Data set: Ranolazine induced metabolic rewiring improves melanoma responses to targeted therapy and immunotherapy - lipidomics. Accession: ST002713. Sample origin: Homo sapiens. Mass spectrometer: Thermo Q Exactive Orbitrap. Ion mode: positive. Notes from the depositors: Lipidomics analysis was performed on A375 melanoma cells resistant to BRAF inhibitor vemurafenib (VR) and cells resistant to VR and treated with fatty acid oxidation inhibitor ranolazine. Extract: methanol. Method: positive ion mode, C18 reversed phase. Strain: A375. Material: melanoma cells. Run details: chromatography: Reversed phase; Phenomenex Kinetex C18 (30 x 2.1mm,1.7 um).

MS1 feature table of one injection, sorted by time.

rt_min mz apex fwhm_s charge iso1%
3.59 666.618 2.0e6 5 - -
3.59 965.831 2.0e6 6 - -
3.59 991.844 9.6e5 6 - -
3.59 601.519 9.4e5 7 1 39
3.59 810.751 6.2e5 6 - -
3.59 1052.861 5.2e5 5 - -
3.59 257.226 4.3e5 10 - -
3.62 876.800 3.9e7 6 1 60
3.62 902.815 2.7e7 6 1 60
3.62 952.830 2.0e7 5 1 66
3.62 718.647 1.8e7 6 1 53
3.62 850.784 1.7e7 5 1 59
3.62 927.819 1.6e7 5 1 67
3.62 978.846 6.0e6 9 1 70
3.62 914.814 3.6e6 5 1 69
3.62 577.519 2.8e6 7 1 43
3.62 941.832 2.4e6 6 - -
3.62 1028.862 1.9e6 5 1 83
3.62 603.535 1.8e6 7 1 40
3.62 946.876 8.4e5 7 1 77
3.62 993.860 8.0e5 6 1 71
3.62 764.574 7.3e5 15 - -
3.62 551.504 7.0e5 7 1 51
3.62 1054.877 5.4e5 6 1 64
3.62 972.891 5.1e5 7 1 64
3.64 744.665 1.1e7 5 1 56
3.64 890.816 6.2e6 4 1 63
3.64 955.849 5.9e6 6 1 51
3.64 980.861 4.5e6 6 1 66
3.64 916.831 2.7e6 9 1 75
3.64 865.803 2.4e6 5 1 32
3.64 967.849 1.5e6 7 1 78
3.64 668.633 1.4e6 6 - -
3.64 943.846 1.1e6 6 - -
3.64 770.681 1.1e6 5 1 57
3.64 161.132 6.7e5 11 - -
3.64 992.862 6.7e5 10 - -
3.64 579.535 6.5e5 6 1 32
3.64 243.211 6.0e5 10 - -
3.64 1056.892 5.8e5 6 1 67
3.64 369.342 5.3e5 12 1 23
3.64 147.117 5.3e5 11 - -
3.66 746.679 1.1e7 6 1 56
3.66 1006.878 1.8e6 7 1 70
3.66 605.550 9.9e5 6 1 40
3.66 893.833 9.3e5 6 - -
3.66 944.862 7.2e5 10 1 83
3.66 881.828 5.1e5 4 - -
3.66 1058.908 4.2e5 5 1 82
3.68 772.696 2.4e6 5 1 58
3.68 1008.892 1.4e6 5 1 59
3.68 918.847 1.3e6 9 1 72
3.68 1034.907 6.7e5 5 1 70
3.68 155.154 4.3e5 99 - -
3.70 774.711 3.2e6 5 1 60
3.70 338.342 4.6e5 104 1 28
3.72 358.202 5.9e5 102 1 33
3.72 986.908 5.0e5 6 1 69
4.70 376.212 7.1e5 91 1 24
4.70 209.117 6.3e5 97 1 13
4.74 394.223 8.6e5 69 1 24
4.76 132.139 1.4e7 52 1 8
4.78 146.154 1.3e6 66 1 9
4.80 249.254 6.4e6 8 1 14
4.80 235.238 5.7e6 8 1 13
4.80 263.270 2.7e6 9 1 16
4.80 221.223 1.2e6 6 1 11
